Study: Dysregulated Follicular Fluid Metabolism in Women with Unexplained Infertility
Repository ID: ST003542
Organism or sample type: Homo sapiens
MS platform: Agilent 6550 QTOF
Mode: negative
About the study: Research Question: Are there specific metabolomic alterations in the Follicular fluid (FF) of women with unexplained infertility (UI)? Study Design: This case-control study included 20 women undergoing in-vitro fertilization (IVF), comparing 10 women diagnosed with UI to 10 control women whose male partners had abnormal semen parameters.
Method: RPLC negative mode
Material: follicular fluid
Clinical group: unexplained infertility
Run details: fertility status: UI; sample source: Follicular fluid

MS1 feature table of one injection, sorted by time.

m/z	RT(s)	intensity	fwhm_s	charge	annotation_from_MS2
209.9860	309	5.2e4	17	1
161.0118	309	2.2e4	18	1
787.1145	309	1.2e4	16	1
497.9773	309	1.1e4	23	1
178.0140	309	6.5e3	17	1
287.9499	311	9.2e3	23	1
409.1713	317	7.8e3	27	1
383.1471	322	4.1e4	36	1
414.0510	324	7.8e3	17	1
320.0796	333	3.4e4	14	1
366.0670	334	6.8e4	18	1
374.2153	339	3.0e4	11	1
144.8661	342	1.1e4	166	-
309.1647	342	9.0e3	24	1
146.8630	345	9.9e3	170	-
185.8708	348	9.9e3	216	-
265.1419	348	6.7e3	44	1
293.1700	354	1.2e4	30	1
223.8425	354	8.0e3	238	-
489.2342	369	6.5e3	23	1
350.0360	373	1.1e5	29	1
253.0780	373	1.7e4	41	1
386.0114	373	6.8e3	29	-
364.0514	376	5.3e4	25	1
334.0044	376	2.5e4	29	-
349.0234	376	8.0e3	15	-
487.2984	379	3.2e4	13	1
497.2607	379	7.6e3	35	1
345.2000	380	9.8e3	29	1
425.1105	384	2.7e4	46	-
367.1535	386	5.4e5	47	1
465.2400	390	8.0e3	28	1
413.1944	392	1.0e4	90	-
421.1487	400	4.3e4	28	1
449.1669	401	2.3e4	37	1
371.1689	402	1.5e4	54	-
431.1774	402	1.0e4	29	-
427.1187	403	1.6e4	62	1
437.1317	404	7.4e3	60	-
369.1680	406	2.8e5	52	1
600.3805	406	1.0e4	11	1
509.2660	421	7.5e3	32	1
511.2806	423	7.2e3	29	1
397.2135	423	6.9e3	21	-
493.0666	435	7.2e3	22	-
643.2353	438	2.0e5	26	1
485.2936	438	5.1e4	24	1
607.2577	438	3.0e4	33	1
653.2625	438	2.3e4	30	1	C36H40F3N2O4S-
546.2885	447	2.0e4	35	1
496.2964	450	1.3e4	35	-
556.3144	450	9.5e3	30	-
469.2969	450	7.2e3	36	1
483.2810	453	1.2e5	38	1
448.3003	453	4.7e4	30	1
415.2748	453	1.6e4	35	1
493.3066	453	1.2e4	35	1
397.1980	461	4.8e4	60	1
481.2688	461	3.1e4	40	1
435.2239	463	2.5e4	40	1
451.2198	463	1.1e4	76	-
361.2311	463	6.9e3	35	-
307.1061	468	9.8e3	45	-
395.1840	473	7.4e4	48	1
399.2142	473	2.8e4	52	1
249.1485	477	3.0e5	45	1
449.2467	477	2.1e4	34	1
443.2704	477	1.1e4	38	1
284.2178	477	8.6e3	32	-
447.3024	477	7.3e3	66	-
293.2066	482	4.1e4	35	1
413.2220	482	8.8e3	27	1
391.2774	482	7.2e3	27	-
502.2649	486	1.3e5	29	1
452.2722	486	1.2e5	65	1
512.2921	486	6.6e4	31	1
557.0867	490	1.9e4	55	1
498.2576	490	1.4e4	20	1
345.2040	490	1.3e4	31	1
413.2261	490	8.4e3	61	1
233.1527	490	7.5e3	46	-
499.0796	495	8.7e3	34	-
478.2872	498	1.4e5	26	1
265.1433	498	1.3e5	36	1
576.2781	498	2.6e4	26	1
295.2224	498	2.6e4	33	1
571.1049	498	1.0e4	51	1
558.2302	498	1.0e4	22	1
534.2291	498	7.4e3	22	1
993.5824	498	7.4e3	22	1
538.3082	502	1.1e5	28	1
516.2788	502	2.1e4	25	1
586.3061	502	1.8e4	25	1
467.2845	502	1.3e4	55	-
629.0716	502	1.2e4	43	-
562.3068	502	1.0e4	28	-
500.2723	504	2.9e5	32	1
476.2722	504	1.9e5	32	1
431.3101	504	4.5e4	29	1
526.2916	504	2.4e4	44	1
466.2861	504	2.1e4	29	-
612.2532	504	1.4e4	13	1
622.2796	504	9.9e3	20	1
297.1485	508	1.9e5	42	1
605.1007	508	1.9e4	42	1
429.2916	508	8.1e3	39	1
554.2961	512	8.6e5	27	1
504.3042	512	7.2e5	31	1
578.2953	512	2.5e5	27	1
528.3017	512	2.0e5	20	1
995.5993	512	4.0e4	24	1
397.2293	512	2.7e4	34	1
816.4805	512	1.8e4	31	1
309.1666	512	1.2e4	31	-
840.4858	512	8.1e3	23	1
564.3250	514	1.0e6	27	1
588.3244	514	2.9e5	30	1
524.2719	514	1.1e5	31	1
971.5994	514	2.1e4	23	1
621.1019	518	4.3e4	44	1
602.2947	518	3.8e4	34	1
585.1212	518	1.2e4	37	1
416.2023	518	9.1e3	34	-
612.3235	522	5.4e4	33	1
321.1695	522	5.2e4	43	1
552.3022	522	2.6e4	33	1
321.2378	522	2.4e4	33	1
792.4766	522	1.7e4	33	1
947.6003	522	1.3e4	30	1
830.4919	522	7.5e3	33	1
563.0935	525	7.5e4	30	1
635.1160	525	2.0e4	51	1
573.1217	525	1.7e4	40	1
271.2236	528	6.9e4	30	1
297.2384	528	3.0e4	63	1
397.2678	528	1.0e4	50	1
693.0933	532	1.5e4	37	1
400.2089	532	7.4e3	27	-
613.0743	532	7.2e3	37	-
669.1147	535	3.1e4	43	1
383.2523	535	1.3e4	23	1
537.3236	535	1.2e4	50	-
973.6148	535	1.1e4	37	1
419.2304	535	1.1e4	27	1
611.0680	535	8.5e3	27	-
435.2311	535	6.6e3	36	-
540.3257	538	2.7e6	47	1
649.1342	538	1.7e4	43	1
480.3049	542	2.0e6	50	1
347.2546	542	7.1e4	26	1
436.2780	542	3.1e4	30	1
595.2824	542	2.3e4	43	1
399.2501	542	1.8e4	41	-
673.0915	542	1.1e4	34	1
530.2971	545	1.5e6	50	1
619.2826	545	5.7e4	43	1	LPI 20:4, C29H49O12P [M-H]-
323.2548	545	5.3e4	26	1
279.2290	549	7.4e4	29	1
806.4934	549	6.4e4	36	1
590.3384	549	4.6e4	46	1
303.2288	549	4.0e4	29	1
910.6446	549	1.2e4	23	1
311.1652	552	4.8e5	50	1
685.1158	552	6.6e4	46	1
255.2291	552	6.5e4	59	1
415.3167	552	3.7e4	29	1
462.2946	552	1.2e4	29	-
581.3107	552	1.1e4	33	-
483.3066	552	1.1e4	30	-
663.0772	552	9.2e3	26	-
614.3353	552	7.8e3	56	1
566.3417	555	5.1e5	35	1	C27H53NO9P-
506.3207	555	3.5e5	32	1
627.1071	555	2.4e5	39	1
637.1354	555	8.9e4	32	1
327.2286	555	5.6e4	26	1
699.1303	555	3.3e4	43	1
832.5091	555	1.3e4	29	1
421.2228	555	1.2e4	46	1
621.2974	555	1.0e4	46	-
497.2893	555	9.4e3	39	1
759.1020	555	8.5e3	49	-
321.2159	555	7.0e3	29	-
592.2961	555	6.9e3	66	-
703.1096	555	6.8e3	36	-
661.0585	555	6.5e3	16	-
556.3124	558	4.2e5	32	1
820.5096	558	5.4e4	25	1
526.3455	558	4.1e4	30	1
524.3297	558	2.5e4	33	1
757.1113	558	2.4e4	32	-
391.2801	558	1.6e4	25	1
598.2879	558	1.2e4	33	1
608.3125	558	1.1e4	60	1
455.3664	558	8.9e3	30	1
590.2543	558	6.9e3	23	-
349.2659	558	6.8e3	35	-
733.1283	561	5.8e4	35	1
554.3382	561	3.9e4	26	1
466.3255	561	3.7e4	32	1
293.1753	561	3.7e4	39	1
299.2551	561	3.5e4	32	1
516.3153	561	3.5e4	26	1
713.1463	561	2.9e4	39	1
675.0857	561	2.3e4	35	1
514.3015	561	2.0e4	30	1
677.0958	561	1.8e4	35	1
846.5240	561	1.7e4	22	1
975.6318	561	1.4e4	25	1
681.0720	561	1.2e4	39	-
848.1314	561	1.0e4	42	-
588.2562	561	9.8e3	26	-
479.3307	561	7.2e3	42	-
606.3227	561	6.8e3	29	1
749.1288	565	1.0e5	41	1
552.3613	565	3.0e4	32	1
544.3171	565	2.7e4	26	1
494.3204	565	2.3e4	29	1
737.1073	565	2.3e4	31	1
592.3541	565	1.7e4	28	1
597.2983	565	1.7e4	41	-
433.2310	565	1.6e4	41	1
743.1418	565	1.0e4	25	-
717.0986	565	8.9e3	32	-
461.3227	565	8.9e3	44	1
457.2311	565	8.3e3	47	-
767.1228	565	8.1e3	48	-
457.3464	565	8.0e3	38	-
385.3272	565	7.5e3	26	-
787.1181	565	7.3e3	57	-
616.3536	565	7.1e3	32	-
112.9827	565	6.9e3	263	-
583.3222	565	6.7e3	45	-
441.3507	565	6.5e3	32	-
325.1812	568	8.0e5	41	1
281.2450	568	7.7e4	29	1
763.1432	568	4.1e4	44	1
492.3412	568	2.5e4	32	1
437.3220	568	1.6e4	45	1
483.3629	568	1.6e4	38	1
341.2048	568	1.6e4	29	1
329.2439	568	1.5e4	29	1
727.0953	568	1.4e4	44	-
367.2599	568	1.3e4	29	1
729.1145	568	9.2e3	48	-
447.3075	568	8.6e3	28	1
337.2001	568	8.0e3	41	-
444.0825	568	6.5e3	22	-
981.3313	570	1.1e4	35	1
689.1008	570	1.0e4	44	-
691.1201	575	4.3e5	37	1
701.1480	575	1.3e5	38	1
834.5246	575	2.1e4	37	1
449.3223	575	1.1e4	25	-
771.1211	575	9.4e3	53	-
848.5410	577	6.7e4	28	1
464.3115	577	3.7e4	48	-
451.3375	577	1.5e4	35	1
568.3577	580	2.3e6	28	1
558.3288	580	1.7e6	32	1
463.3380	580	3.6e4	44	-
439.3384	580	2.3e4	31	1
331.2600	580	1.5e4	25	1
636.3422	580	1.4e4	37	1
655.1362	580	1.0e4	37	-
620.3237	580	8.9e3	37	-
343.2234	580	7.2e3	28	-
508.3370	584	1.4e6	32	1
797.1410	584	6.8e4	39	1
283.2605	584	6.0e4	37	1
489.3531	584	2.2e4	40	1
626.3143	584	1.6e4	37	1
453.2997	584	1.4e4	28	1
807.1586	584	1.2e4	19	1
912.1441	584	1.1e4	37	-
453.3529	584	1.0e4	37	-
419.3129	584	9.0e3	35	1
355.2604	584	6.9e3	25	-
369.3318	584	6.7e3	21	-
739.0995	587	3.8e4	35	1
777.1588	587	3.5e4	37	1
801.1201	587	3.0e4	32	1
741.1088	587	2.6e4	34	1
862.5559	587	1.7e4	25	1
745.0888	587	1.7e4	34	1
594.3715	587	1.3e4	32	1
485.3779	587	1.3e4	32	1
584.3420	587	1.1e4	28	1
823.1217	587	1.0e4	61	1
851.1323	587	9.2e3	55	-
725.0778	587	8.5e3	41	-
534.3534	587	7.4e3	25	-
813.1414	590	1.4e5	32	1
465.3528	590	5.3e4	40	1
439.3728	590	4.0e4	25	1
753.1137	590	1.9e4	28	1
421.3283	590	1.8e4	25	1
413.3588	590	1.6e4	22	-
793.1294	590	1.3e4	44	1
475.3481	590	1.2e4	21	1
781.1144	590	1.2e4	27	1
618.2847	590	1.1e4	40	-
553.4038	590	9.3e3	40	-
339.1963	593	1.6e5	41	1
861.1535	593	9.2e4	31	1
827.1556	593	5.3e4	33	1
357.2759	593	4.6e4	25	1
791.1096	593	2.2e4	28	1
719.1478	593	2.1e4	28	1
616.2863	593	1.6e4	43	-
835.1348	593	1.6e4	33	1
887.1348	593	1.6e4	43	1
831.1383	593	1.1e4	37	-
825.1342	593	9.8e3	33	-
961.4736	593	8.5e3	18	1
907.1607	593	8.1e3	46	-
759.1146	593	7.4e3	21	-
990.7252	593	7.3e3	25	-
755.1326	596	7.2e5	28	1
671.2632	596	6.6e5	18	1
681.2912	596	1.6e5	18	1
765.1604	596	1.4e5	28	1
467.3697	596	1.1e5	21	1
803.1124	596	5.5e4	27	1
622.3072	596	2.4e4	24	1
423.3432	596	2.0e4	21	1
345.2391	596	1.9e4	27	1
789.0945	596	1.4e4	31	1
554.3768	596	1.3e4	27	-
871.1619	596	1.3e4	28	1
849.1439	596	1.3e4	33	-
533.3786	596	1.2e4	46	1
976.1561	596	1.2e4	31	-
769.1404	596	8.8e3	24	-
968.6856	596	7.7e3	24	1
395.3476	596	6.6e3	27	-
877.1540	600	1.6e5	30	1
537.4115	600	1.5e5	21	1
441.3907	600	1.2e5	21	1
445.3286	600	9.5e4	21	1
841.1709	600	4.3e4	27	1
805.1215	600	3.5e4	24	1
865.1332	600	3.2e4	24	1
477.3650	600	3.1e4	21	1
511.3946	600	2.8e4	31	1
427.3742	600	2.5e4	21	1
535.3941	600	2.4e4	36	1
809.1022	600	2.2e4	27	1
513.4095	600	1.8e4	24	1
492.3646	600	1.7e4	24	-
857.1432	600	1.4e4	34	1
544.3449	600	1.3e4	21	1
499.3912	600	9.8e3	15	-
811.1164	600	9.3e3	43	-
391.2212	600	8.9e3	30	-
587.3503	600	7.1e3	34	-
539.4275	602	3.4e5	18	1
197.8052	602	2.0e5	53	-
195.8082	602	1.6e5	53	-
397.3646	602	9.5e4	21	1
199.8019	602	8.3e4	53	-
447.3455	602	8.1e4	24	1
517.3849	602	6.1e4	27	1
425.3596	602	5.9e4	18	1
891.1678	602	5.2e4	29	1
491.3693	602	5.0e4	27	-
409.3642	602	3.5e4	21	1
435.3432	602	3.5e4	21	1
160.8392	602	3.2e4	85	-
162.8361	602	2.9e4	85	-
421.3637	602	2.6e4	24	1
817.1269	602	2.5e4	27	1
433.3379	602	2.0e4	12	1
201.7986	602	1.7e4	57	-
561.4081	602	1.7e4	24	1
845.1286	602	1.4e4	24	1
895.1525	602	1.3e4	30	1
515.3677	602	1.1e4	29	1
590.2791	602	1.0e4	24	1
359.2906	602	1.0e4	24	-
653.2955	602	9.3e3	24	1
971.1731	602	8.7e3	36	1
599.3168	602	8.1e3	32	-
481.3834	602	8.1e3	24	-
733.1563	602	7.3e3	18	-
648.3225	602	7.3e3	21	-
493.3852	605	9.9e4	24	1
519.4006	605	8.5e4	27	1
449.3588	605	7.6e4	21	1
783.1599	605	2.8e4	27	1
855.1221	605	2.4e4	24	1
437.3584	605	1.9e4	30	1
899.1479	605	1.9e4	33	1
951.1476	605	1.6e4	37	1
853.1086	605	1.6e4	27	1
913.1553	605	1.4e4	32	1
583.2507	605	1.3e4	21	1
979.1584	605	1.2e4	37	-
875.1323	605	1.0e4	36	-
833.1465	605	1.0e4	36	-
